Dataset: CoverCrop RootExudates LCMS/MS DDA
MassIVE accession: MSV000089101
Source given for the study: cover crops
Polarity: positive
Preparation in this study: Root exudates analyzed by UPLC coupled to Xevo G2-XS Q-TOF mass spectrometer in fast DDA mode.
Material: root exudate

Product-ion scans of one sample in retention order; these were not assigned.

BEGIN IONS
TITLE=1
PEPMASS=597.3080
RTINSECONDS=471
138.1339 9
203.1189 20
213.1244 14
221.0931 12
265.1180 10
289.1850 10
295.1377 14
310.1772 11
367.8971 35
385.2354 12
409.2314 11
437.2114 17
437.2620 9
440.3179 10
469.2535 13
492.3252 12
515.2870 17
535.2473 10
551.2200 9
556.1298 22
579.8008 11
597.3011 100
END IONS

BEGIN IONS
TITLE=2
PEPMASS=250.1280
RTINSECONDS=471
93.0671 11
121.1005 10
133.0988 13
148.0422 11
149.0405 18
164.1491 9
178.0760 9
179.0839 9
181.1060 12
191.0783 20
207.1062 14
208.1075 38
208.1183 36
220.1111 14
221.1212 100
222.1032 12
222.1166 9
222.1293 11
234.1268 23
235.1314 17
235.1435 37
236.1279 9
END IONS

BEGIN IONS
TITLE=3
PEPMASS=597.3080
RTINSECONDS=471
164.0672 56
185.0488 100
250.0476 58
250.1199 67
295.1333 60
313.1589 54
325.1459 54
336.1525 62
361.1452 58
403.1371 60
419.2450 60
434.2374 62
435.2966 60
437.8965 58
465.2608 60
481.1261 62
516.2597 65
536.2599 60
552.3566 87
556.2994 96
557.1866 77
579.3653 62
END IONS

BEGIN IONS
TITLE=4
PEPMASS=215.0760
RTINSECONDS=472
85.0702 5
115.0555 15
116.0585 5
117.0669 3
127.0585 23
128.0570 9
128.0656 14
129.0698 10
129.0820 6
141.0677 8
144.0972 4
152.0630 4
153.0703 71
154.0749 32
154.0841 12
155.0875 100
156.0899 10
157.0998 3
180.0951 5
215.0750 4
END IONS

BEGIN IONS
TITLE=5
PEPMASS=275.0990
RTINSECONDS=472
77.0407 8
91.0501 8
91.0586 9
105.0339 36
105.0412 32
115.0546 8
117.0680 8
127.0627 12
129.0710 35
130.1598 10
131.0522 30
142.0804 11
143.0846 7
145.0667 12
155.0847 74
155.0953 22
157.1025 12
159.0407 39
159.0471 100
159.0913 8
165.0734 19
203.0876 7
END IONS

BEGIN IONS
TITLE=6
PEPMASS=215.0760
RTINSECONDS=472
77.0387 5
92.9053 3
115.0549 11
115.0611 4
116.0614 4
117.0701 3
127.0554 10
128.0628 21
128.0710 4
129.0678 18
129.0755 12
141.0702 5
141.0771 4
153.0687 57
153.0758 20
154.0773 42
155.0855 100
156.0923 15
173.1344 3
END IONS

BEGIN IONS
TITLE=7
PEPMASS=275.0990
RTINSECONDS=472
95.0471 5
105.0334 43
106.0409 7
128.1429 7
129.0705 35
130.1601 6
131.0501 18
131.0870 7
142.0774 6
147.0066 14
147.0794 8
154.0796 7
155.0862 67
156.0856 7
156.0956 9
157.0988 12
158.0779 6
159.0452 100
183.0789 7
184.0842 6
188.1181 6
230.0910 6
END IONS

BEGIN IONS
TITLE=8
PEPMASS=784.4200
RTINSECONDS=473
134.0549 10
134.0679 24
135.0704 3
152.0703 79
153.0743 7
185.1306 3
247.2018 3
267.1007 5
453.3060 7
475.0521 3
479.1739 3
510.4965 5
524.7047 3
616.3602 4
633.3607 6
634.3600 3
637.3326 3
710.3109 3
740.2671 2
750.4293 3
761.7084 4
784.4279 100
END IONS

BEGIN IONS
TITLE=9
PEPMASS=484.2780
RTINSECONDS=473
101.0602 100
102.0687 17
133.0908 18
160.1137 16
205.8473 13
227.0575 12
243.1758 11
261.1111 13
265.2044 21
279.2091 25
289.0516 16
289.1852 15
313.2087 14
349.1037 13
369.1236 26
389.2188 11
437.1885 19
439.2924 16
443.1501 44
443.2476 12
444.1667 19
467.2628 17
END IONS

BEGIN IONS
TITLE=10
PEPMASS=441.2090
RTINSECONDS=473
93.0758 31
119.0880 15
146.1108 16
173.1024 20
204.1236 26
251.1501 23
269.1910 23
273.1441 28
286.1982 18
311.1963 23
327.1443 18
338.0733 21
355.1887 42
355.2063 16
395.1498 20
397.2504 100
398.2615 19
400.1567 17
401.0645 61
401.2468 21
411.1889 18
412.1678 19
END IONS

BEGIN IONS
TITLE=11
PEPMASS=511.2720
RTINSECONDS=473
86.0993 27
152.1118 27
159.0397 25
173.1054 20
192.1218 24
203.1107 26
238.1207 20
303.0975 20
309.1484 19
361.1986 27
367.1604 20
394.2434 20
426.0458 20
450.3373 22
466.2509 28
471.2453 26
481.3081 21
484.3228 25
493.2733 21
494.3047 33
497.7661 27
511.2668 100
END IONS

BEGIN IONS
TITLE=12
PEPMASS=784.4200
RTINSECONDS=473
116.0546 6
134.0605 29
134.0700 17
152.0725 100
153.0734 7
443.1385 3
615.3655 4
END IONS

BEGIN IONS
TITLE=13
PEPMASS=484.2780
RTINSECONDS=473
57.0365 15
93.0717 13
97.0690 15
101.0605 100
102.0677 12
113.0701 16
134.0625 11
197.1376 13
223.1098 11
250.1846 17
269.1299 15
285.1791 11
301.2109 12
304.0897 10
309.2258 14
342.1775 15
358.2020 19
383.1627 15
402.1974 11
431.2545 12
440.2395 12
443.1465 15
END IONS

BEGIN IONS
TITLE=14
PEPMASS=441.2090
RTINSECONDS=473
134.0621 56
145.1062 42
205.1628 33
215.0628 59
221.1315 46
229.1569 41
236.1660 37
243.1437 38
246.0372 27
254.1649 27
331.2087 37
331.8583 43
353.1927 37
360.2345 44
397.2495 42
400.0445 30
400.1530 35
400.1761 49
401.0577 100
401.1384 44
423.2131 29
441.2100 45
END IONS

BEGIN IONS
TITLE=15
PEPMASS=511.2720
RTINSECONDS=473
69.0683 10
113.0629 11
139.9170 15
189.1031 11
201.0701 11
213.1450 18
239.0619 13
265.1857 10
318.0977 10
327.1372 9
327.1667 18
379.2018 13
394.2312 22
403.2263 11
440.2247 11
449.2954 9
461.2172 12
471.1642 15
471.2394 23
471.2980 9
494.2848 15
511.2755 100
END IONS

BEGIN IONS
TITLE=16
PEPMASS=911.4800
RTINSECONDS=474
207.1293 4
241.1096 4
244.1522 4
251.1920 3
440.0851 2
440.1107 3
475.2881 3
528.2120 2
591.2756 3
611.1427 3
632.7019 3
635.0119 3
635.7969 4
672.0078 3
760.4033 3
787.9496 2
811.2623 6
811.4222 3
871.3564 3
876.2899 2
907.0969 5
911.4779 100
END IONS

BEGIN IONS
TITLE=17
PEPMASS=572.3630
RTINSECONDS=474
69.0728 39
117.0995 94
121.0300 52
131.0704 55
149.0635 60
192.1520 45
211.1030 100
233.1711 54
251.1822 49
280.1816 87
294.2224 95
323.1115 34
410.1764 36
411.1590 64
433.7386 45
444.1134 55
464.9142 43
468.2684 46
530.2939 35
531.3122 46
537.3110 37
552.7314 40
END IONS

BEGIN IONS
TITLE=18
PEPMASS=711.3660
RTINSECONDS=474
82.9986 5
149.0665 13
171.1257 5
227.0854 5
351.2800 6
377.2469 5
380.1365 6
381.2022 7
403.2140 6
419.0955 5
422.1897 15
557.7817 5
562.9451 9
584.7435 9
599.7002 5
635.1846 7
641.4267 7
694.2513 9
694.3798 7
702.8593 7
702.8792 10
711.3766 100
END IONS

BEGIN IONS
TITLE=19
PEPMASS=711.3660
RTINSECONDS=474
133.0867 8
207.0706 7
272.0915 6
286.0735 6
331.1892 6
333.2209 6
357.6864 6
361.9998 6
369.1699 5
382.0936 9
389.1886 8
418.7000 7
475.2649 8
483.1390 7
505.8598 8
542.2759 12
624.3306 7
665.2773 9
670.2992 6
694.3349 8
695.3799 8
711.3727 100
END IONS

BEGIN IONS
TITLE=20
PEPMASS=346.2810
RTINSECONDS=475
79.0529 6
97.0674 4
105.0692 32
105.0757 10
124.1150 4
133.0655 82
134.0774 11
163.1102 4
176.1052 4
176.9881 7
195.1214 7
199.0765 4
209.1502 6
210.0000 7
212.2415 100
213.2334 4
213.2436 8
219.1593 5
225.0952 4
263.1424 4
305.1659 9
319.0645 4
END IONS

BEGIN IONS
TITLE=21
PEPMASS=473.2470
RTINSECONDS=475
123.1137 30
149.1312 33
177.0938 58
184.1371 54
187.0795 47
188.1525 33
248.1046 49
259.1473 30
270.0583 50
275.1283 57
278.1445 46
292.2314 44
392.0937 47
399.0745 58
406.1801 61
427.2760 100
428.2653 57
428.2798 57
429.2871 31
432.2181 39
439.2133 45
455.2808 43
END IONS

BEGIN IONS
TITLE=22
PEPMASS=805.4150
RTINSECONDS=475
153.0704 7
231.1485 6
342.2085 5
367.2116 5
369.1692 5
375.2150 5
423.2164 7
487.1457 6
487.2361 5
528.2244 5
533.2224 10
580.7538 12
658.2707 10
680.7190 7
738.1765 5
758.3878 5
763.3912 5
769.3693 15
770.3600 5
774.4682 6
792.3970 8
805.4166 100
END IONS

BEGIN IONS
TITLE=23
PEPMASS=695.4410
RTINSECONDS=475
125.0887 20
139.0709 25
293.1155 20
334.2482 69
367.0997 23
367.1613 26
368.2249 19
387.0554 21
399.2150 29
439.3285 24
443.2357 25
457.0409 33
543.7617 21
546.3338 100
556.1880 28
597.2731 35
646.3039 36
650.2735 22
657.1388 21
671.7432 29
677.3281 26
678.1541 41
END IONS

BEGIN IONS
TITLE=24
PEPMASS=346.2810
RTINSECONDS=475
95.0906 5
104.0598 4
105.0675 36
105.0783 15
106.0731 6
109.1080 5
123.0869 4
133.0667 82
133.0773 25
144.0864 4
145.0784 4
145.1001 4
177.0966 8
193.0831 6
205.0627 5
212.2404 100
212.2517 31
213.2446 6
219.1734 4
232.1343 5
329.1834 6
346.2854 12
END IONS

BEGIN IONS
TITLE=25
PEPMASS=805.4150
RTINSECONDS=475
283.1530 3
306.1659 3
357.0627 3
361.1389 3
434.7014 4
437.2753 3
486.4999 4
540.3625 3
549.2803 3
554.8012 4
615.3455 3
625.2169 5
657.3444 3
660.3062 6
671.2732 3
680.1552 3
713.3452 3
760.3390 3
777.4171 5
788.4169 3
797.0286 3
805.4251 100
END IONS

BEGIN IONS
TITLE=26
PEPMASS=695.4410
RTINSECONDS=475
221.1326 3
267.1000 13
278.9974 3
369.6851 3
385.2028 3
393.0755 7
402.2208 10
407.1167 3
439.2054 4
444.6559 8
489.7948 3
497.1128 3
558.1094 4
605.1368 3
618.4188 3
638.2883 3
642.2792 3
655.2358 3
659.3133 4
669.0651 3
680.0012 3
695.4501 100
END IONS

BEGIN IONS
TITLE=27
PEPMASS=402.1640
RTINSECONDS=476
107.0851 8
116.0484 11
124.0747 7
134.0602 100
134.0681 24
152.0669 25
171.0900 7
173.0293 8
182.0325 6
194.0513 12
203.1138 6
223.1598 7
231.1037 10
245.1243 6
258.1605 7
291.1643 6
302.1519 9
303.1345 6
342.1832 9
360.2183 6
360.2682 6
399.2946 6
END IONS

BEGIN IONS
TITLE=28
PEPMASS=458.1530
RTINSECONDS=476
95.0929 42
117.0171 30
119.0825 43
135.1249 49
161.0992 27
207.0725 28
207.1119 33
210.0854 57
211.0964 61
212.0806 36
212.0893 72
226.0965 38
267.1866 51
315.1541 36
353.1825 30
363.2779 28
397.1641 65
398.1904 41
415.1771 100
417.1708 37
417.2856 32
440.2895 37
END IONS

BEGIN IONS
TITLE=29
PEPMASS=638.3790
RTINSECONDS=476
116.0549 22
134.0598 44
134.0673 40
152.0661 100
152.0730 76
153.0807 17
211.1586 19
235.1545 25
239.1362 16
265.1115 17
343.2227 48
355.2803 25
374.2425 17
407.2667 65
415.3021 28
421.3177 21
451.3159 21
582.2170 37
593.3720 17
594.2251 18
594.3231 19
620.3921 18
END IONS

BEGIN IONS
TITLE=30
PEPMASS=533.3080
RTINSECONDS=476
97.9560 38
144.0944 49
228.1860 39
249.0962 41
345.1409 34
351.3344 51
368.4300 39
374.2002 39
420.6998 34
428.2324 55
451.1413 46
459.1780 46
461.0754 38
492.2788 60
493.2564 34
493.2853 67
493.3124 100
496.3084 87
497.3528 79
500.2162 36
515.2511 34
516.2305 42
END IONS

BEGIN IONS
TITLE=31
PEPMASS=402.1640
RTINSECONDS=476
131.0819 9
134.0630 100
135.0628 8
135.0817 14
139.0402 7
152.0763 8
162.1088 8
163.0424 11
176.0774 8
179.1458 14
203.1048 20
205.1245 10
214.0620 12
220.1476 9
230.0787 9
251.1568 11
263.1334 22
299.1416 8
301.1128 9
361.1702 9
361.2233 9
362.1627 9
END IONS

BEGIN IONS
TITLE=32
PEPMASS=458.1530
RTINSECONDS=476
110.0410 37
123.0484 43
149.1937 100
149.9993 35
175.1176 73
176.1220 33
181.1162 31
188.0761 35
210.0794 43
210.0891 43
216.0655 32
226.1432 32
260.1491 43
284.1313 46
313.1629 32
344.2667 31
383.1032 36
398.1821 42
399.2690 34
412.2299 67
417.2096 73
455.1900 39
END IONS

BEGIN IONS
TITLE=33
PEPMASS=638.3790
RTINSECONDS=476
121.0660 13
127.0663 9
134.0612 89
152.0689 100
152.0772 37
153.0741 11
173.1376 12
189.1621 12
205.1699 8
221.1528 22
296.1517 8
338.1767 9
347.1792 8
355.1491 11
415.2993 10
434.3066 11
451.3254 9
487.3653 8
491.2722 8
540.3099 9
602.2924 9
638.3865 25
END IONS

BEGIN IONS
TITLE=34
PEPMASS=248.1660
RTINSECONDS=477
107.0236 36
107.0768 46
121.0259 57
130.1183 36
131.0849 56
136.0766 94
137.0957 40
140.1104 37
146.0624 40
147.1237 65
149.0747 39
149.1243 37
151.9244 42
157.1006 93
178.1398 37
190.1374 82
193.1043 50
221.1012 100
233.0800 56
234.1016 50
237.1359 51
248.1645 37
END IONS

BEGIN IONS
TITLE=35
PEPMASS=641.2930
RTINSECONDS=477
58.9630 11
135.0709 13
177.1085 8
259.1226 8
301.1100 13
312.1804 9
347.2773 15
392.1616 8
437.3287 20
439.1821 12
453.1762 14
485.1887 9
539.2806 8
553.3145 8
560.9559 9
579.3135 9
595.3029 9
599.3325 8
601.3260 9
624.3372 26
625.8493 21
641.2974 100
END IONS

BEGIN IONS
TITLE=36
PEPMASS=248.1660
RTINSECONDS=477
91.0539 48
120.0728 34
128.0555 27
129.0773 73
133.0992 52
139.1153 65
147.0826 25
156.1018 46
160.1219 27
164.0979 25
173.0860 37
177.1116 25
179.1472 33
205.0536 27
207.0737 58
207.0830 60
209.1275 25
216.1041 53
221.1242 35
233.1204 100
234.1099 36
244.8392 43
END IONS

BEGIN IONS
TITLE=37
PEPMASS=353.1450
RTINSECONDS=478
83.0536 5
105.0698 6
133.1046 4
141.1359 5
152.0821 5
158.0607 5
164.0170 5
165.0830 7
167.0757 4
167.0923 6
187.0788 4
213.0955 5
217.1228 5
249.1660 5
251.1852 4
255.1869 4
279.1639 7
305.2061 4
313.1424 100
313.1734 7
318.2206 6
323.1628 7
END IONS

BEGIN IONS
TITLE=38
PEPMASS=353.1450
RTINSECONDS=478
69.0046 19
95.0523 8
120.0984 10
151.0794 11
157.0937 7
164.8739 19
165.0935 7
179.0740 10
196.1729 7
223.0920 10
223.0995 12
251.0851 8
251.1219 12
293.1702 12
293.2100 9
294.1288 11
313.1145 9
313.1416 100
313.1773 70
314.1423 10
336.2070 10
339.1464 8
END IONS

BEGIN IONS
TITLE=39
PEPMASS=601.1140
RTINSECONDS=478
115.0816 5
117.0913 17
117.0987 10
149.0203 11
161.1137 5
171.0049 9
175.1323 10
203.1425 7
207.0669 39
229.0461 100
230.0558 25
373.1052 5
377.0703 5
413.1259 9
427.2799 6
435.1116 8
468.9088 6
489.1362 6
508.1857 10
509.1414 5
575.2095 6
583.3121 6
END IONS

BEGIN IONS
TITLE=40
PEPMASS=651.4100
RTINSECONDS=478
84.0523 86
183.0826 82
227.1130 52
227.1326 52
289.1531 78
313.1784 42
315.1366 46
334.1740 62
341.1975 46
353.2301 46
406.2472 52
412.2131 46
471.2483 44
531.2603 42
567.1853 54
572.2869 44
592.2024 50
611.1888 42
611.2579 100
615.6621 50
633.3491 50
634.1925 48
END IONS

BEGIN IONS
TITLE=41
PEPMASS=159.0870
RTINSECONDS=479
76.9342 7
77.0353 6
90.0375 7
105.0670 5
105.0722 15
115.0556 17
115.0592 7
116.0575 7
116.0637 7
118.0608 15
118.0729 6
119.0771 6
119.0856 37
127.0517 8
128.0615 44
128.0865 8
129.0671 100
129.0766 83
132.0519 8
142.0829 7
144.0914 7
145.0862 6
END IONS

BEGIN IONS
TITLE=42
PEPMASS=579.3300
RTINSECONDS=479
94.0437 9
121.0280 20
149.0182 16
149.0270 34
149.0969 11
205.1654 13
207.0671 100
222.0884 8
297.0425 17
340.1772 11
355.0818 14
398.2302 10
409.7115 10
413.1224 8
414.1364 13
416.1102 12
435.1979 17
437.3310 10
441.5362 12
492.0752 9
539.0811 20
541.3033 10
END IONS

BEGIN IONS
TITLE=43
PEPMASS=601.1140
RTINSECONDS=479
103.0785 3
117.0922 5
117.1001 7
149.0215 9
161.1119 4
171.0084 4
207.0659 31
229.0471 100
230.0674 4
277.2044 3
297.0509 6
302.8975 5
413.1262 3
435.0981 9
477.2444 4
END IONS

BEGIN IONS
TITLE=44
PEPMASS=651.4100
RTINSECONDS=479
131.0858 41
152.0744 48
265.1966 38
269.1836 75
332.1638 43
359.1817 56
377.2135 40
407.2671 44
435.7244 38
437.1971 43
437.2439 36
457.2493 62
472.6574 52
501.2462 100
519.8704 43
521.2625 40
539.2153 86
578.3435 83
594.2646 62
595.2438 51
604.3867 95
625.3475 51
END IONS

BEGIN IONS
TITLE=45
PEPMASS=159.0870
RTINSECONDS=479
77.0430 8
78.0274 5
91.0546 27
105.0699 6
105.0762 5
115.0607 85
116.0604 21
119.0829 5
120.0868 5
127.0532 5
127.0570 11
128.0628 28
128.0692 8
129.0688 100
130.0706 19
130.0789 27
131.0816 15
131.0925 11
142.0806 23
143.0593 5
144.0792 5
144.0938 21
END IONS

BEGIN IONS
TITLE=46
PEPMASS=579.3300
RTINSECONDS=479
149.0198 40
149.0293 46
150.0294 10
175.0941 8
189.0511 12
189.0664 11
207.0661 100
207.0790 26
208.0695 14
269.2250 8
274.0313 12
355.0629 8
355.0814 13
356.0960 7
380.1689 7
413.1217 33
421.2100 7
475.2241 7
489.4971 13
540.1808 10
558.3004 8
562.1402 12
END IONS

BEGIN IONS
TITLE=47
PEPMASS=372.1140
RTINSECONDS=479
105.0702 6
107.0838 7
110.0424 13
123.0397 8
139.0423 6
139.0738 7
169.1037 8
191.0219 21
211.1142 29
212.1119 19
219.1122 29
224.1177 6
225.0946 6
237.0955 9
238.1147 6
239.1059 100
244.1550 11
310.1437 7
327.2482 6
329.1367 9
331.1253 13
354.3165 9
END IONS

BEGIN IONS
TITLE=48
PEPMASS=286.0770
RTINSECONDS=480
79.0562 41
104.0508 41
129.0673 100
140.0584 69
145.0627 68
153.0725 50
154.0783 74
158.0756 54
163.0336 44
167.0825 67
171.0802 74
179.0937 45
180.0861 45
181.0983 47
193.0975 86
193.1032 46
202.0952 50
224.1076 45
227.0895 43
246.1086 46
268.2050 94
269.1623 54
END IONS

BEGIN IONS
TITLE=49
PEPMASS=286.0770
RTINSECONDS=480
91.0545 48
127.0543 45
127.0605 39
128.0624 46
144.0860 100
145.0684 77
153.0686 53
153.0766 47
155.0828 40
156.1026 46
158.1116 37
171.0857 38
180.0785 37
183.0699 46
198.0978 37
207.0667 48
224.1083 47
228.0958 37
228.1756 39
268.2064 66
268.2160 53
272.1108 37
END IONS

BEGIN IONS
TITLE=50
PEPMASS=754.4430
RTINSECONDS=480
79.0543 8
134.0595 84
152.0706 100
163.1565 8
207.1752 7
257.1223 9
329.1515 9
364.1898 8
433.1115 7
437.1935 11
437.2068 16
511.2874 7
529.1666 10
581.0894 9
586.2189 10
587.3588 11
645.3146 13
683.7410 13
737.3480 19
737.3825 8
739.4122 7
754.4540 57
END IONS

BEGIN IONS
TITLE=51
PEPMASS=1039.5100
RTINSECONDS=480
265.0600 65
448.1654 41
513.7789 46
515.1087 65
570.7724 46
626.0745 52
736.8939 46
745.4342 43
746.1389 50
782.2529 67
811.4185 52
886.6091 43
896.0155 100
917.4608 50
994.0056 43
999.1216 46
1021.8841 43
1023.3508 46
1023.4644 91
1030.3358 46
END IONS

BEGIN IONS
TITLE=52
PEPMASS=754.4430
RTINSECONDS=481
134.0615 70
134.0708 16
135.0634 15
152.0729 100
152.0823 23
193.0565 13
319.0625 13
411.2009 18
417.3139 15
431.1339 13
437.1932 18
438.1943 16
453.1846 14
503.6507 15
528.3487 16
635.3228 15
666.3845 24
685.3495 36
708.3112 15
709.3671 17
711.2375 13
754.4470 41
END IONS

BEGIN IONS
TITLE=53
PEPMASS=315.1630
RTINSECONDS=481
97.0674 51
107.0865 39
109.0682 32
121.0682 34
123.0475 36
134.1033 46
137.1026 91
147.0489 46
201.0100 39
208.0996 46
209.0923 50
215.1089 46
216.1377 35
231.1172 53
232.1447 45
256.1699 59
260.1185 34
272.1980 42
274.0770 38
275.1629 100
298.1868 57
298.2476 51
END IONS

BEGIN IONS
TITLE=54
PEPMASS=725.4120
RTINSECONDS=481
154.1245 78
299.9870 51
344.1705 61
410.1787 46
411.1834 39
420.1114 54
421.0433 41
422.2165 61
438.8152 47
483.3195 49
553.1729 39
587.9340 58
607.3242 42
622.2197 53
623.2345 61
625.3847 100
669.3555 59
682.8862 44
685.7059 46
685.9833 54
690.9082 59
709.1641 41
END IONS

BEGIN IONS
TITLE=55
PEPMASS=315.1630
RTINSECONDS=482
95.0872 51
106.0846 29
107.0797 38
119.0922 33
149.0948 36
162.0349 34
171.0810 52
173.1429 51
190.1572 30
195.0791 30
229.0701 54
234.1444 28
254.1863 38
255.0819 30
256.1695 79
274.1910 37
284.0836 30
284.1521 29
297.1563 29
298.2431 37
298.2622 100
313.1759 33
END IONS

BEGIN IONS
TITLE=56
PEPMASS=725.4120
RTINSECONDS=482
134.0601 61
152.0830 75
255.1386 54
261.1924 46
279.0793 44
301.1308 41
349.0562 39
353.1819 43
355.2158 54
387.1726 48
411.1995 54
438.3810 43
471.1547 44
480.1942 56
522.0995 43
602.0151 100
607.2637 48
680.1877 77
680.3613 41
696.8480 41
699.7191 46
722.0142 61
END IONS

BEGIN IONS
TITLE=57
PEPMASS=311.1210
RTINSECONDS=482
105.0697 19
107.0830 28
109.0358 15
121.0972 16
121.1023 21
131.0874 19
135.0781 20
135.0870 15
136.0933 16
137.0996 14
149.0962 41
149.1273 17
149.1364 21
150.1349 12
159.1206 52
171.0941 10
177.1301 100
185.1266 13
205.1250 39
205.1343 16
227.1196 11
294.2218 16
END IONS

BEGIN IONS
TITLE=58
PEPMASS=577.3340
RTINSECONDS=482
175.1585 40
188.1721 92
229.1612 57
281.2555 49
344.1561 42
345.1670 40
346.1447 45
357.1508 62
383.2873 58
392.2013 58
406.2144 40
415.3232 40
457.2578 43
470.2401 77
478.2050 42
517.2679 91
520.1744 79
531.2352 74
536.2107 49
539.3151 60
541.3502 53
550.2932 100
END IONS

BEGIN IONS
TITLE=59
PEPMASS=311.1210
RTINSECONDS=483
58.8999 13
93.0791 17
117.0665 10
121.0678 15
121.1090 12
135.0805 31
137.0933 9
149.0936 16
149.1363 29
157.0542 11
159.1149 22
159.1235 10
163.1187 10
177.1287 100
187.1145 9
187.1257 17
195.1409 10
205.1177 59
205.1337 10
223.1420 10
237.1682 9
295.2251 9
END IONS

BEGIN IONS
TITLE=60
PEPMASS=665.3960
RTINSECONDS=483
241.1437 39
315.0750 34
317.0887 41
329.1151 40
336.1720 100
345.1259 42
347.2254 40
375.2098 49
383.1757 42
404.0433 35
424.8264 44
457.3146 32
477.3041 45
498.2476 32
559.3118 34
579.1902 40
581.8884 31
583.0057 52
587.2806 39
621.1089 65
631.3477 41
639.5703 52
END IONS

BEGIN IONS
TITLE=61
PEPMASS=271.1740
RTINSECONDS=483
71.0338 27
91.0521 38
105.0689 59
107.0625 27
125.0918 34
130.0798 74
145.1055 100
147.1187 85
156.0369 47
159.1257 51
160.1275 27
161.0629 55
171.1209 32
173.1369 30
184.1132 27
199.1299 27
200.1517 42
229.1889 39
243.1125 29
253.1765 76
255.1127 47
256.1438 30
END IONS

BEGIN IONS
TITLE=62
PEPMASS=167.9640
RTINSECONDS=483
65.0436 3
77.0398 5
80.0512 13
80.0620 6
81.9855 4
109.0092 7
109.0189 15
110.0175 4
110.0306 9
115.0573 11
124.0165 9
124.0248 14
125.0313 5
126.0468 6
127.0552 16
134.0153 12
135.0151 100
136.0174 13
136.0278 17
137.0163 4
153.0814 5
154.0749 11
END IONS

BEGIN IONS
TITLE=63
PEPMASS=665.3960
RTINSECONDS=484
105.0400 36
112.1075 36
215.1401 41
311.2090 38
312.0744 64
328.0453 38
330.1631 39
333.2044 36
343.0908 39
348.1256 55
411.1813 36
462.4012 100
471.1357 62
536.1522 47
545.1796 70
603.2724 36
619.3282 36
625.1946 52
638.3461 39
647.3704 41
647.3863 47
656.7838 41
END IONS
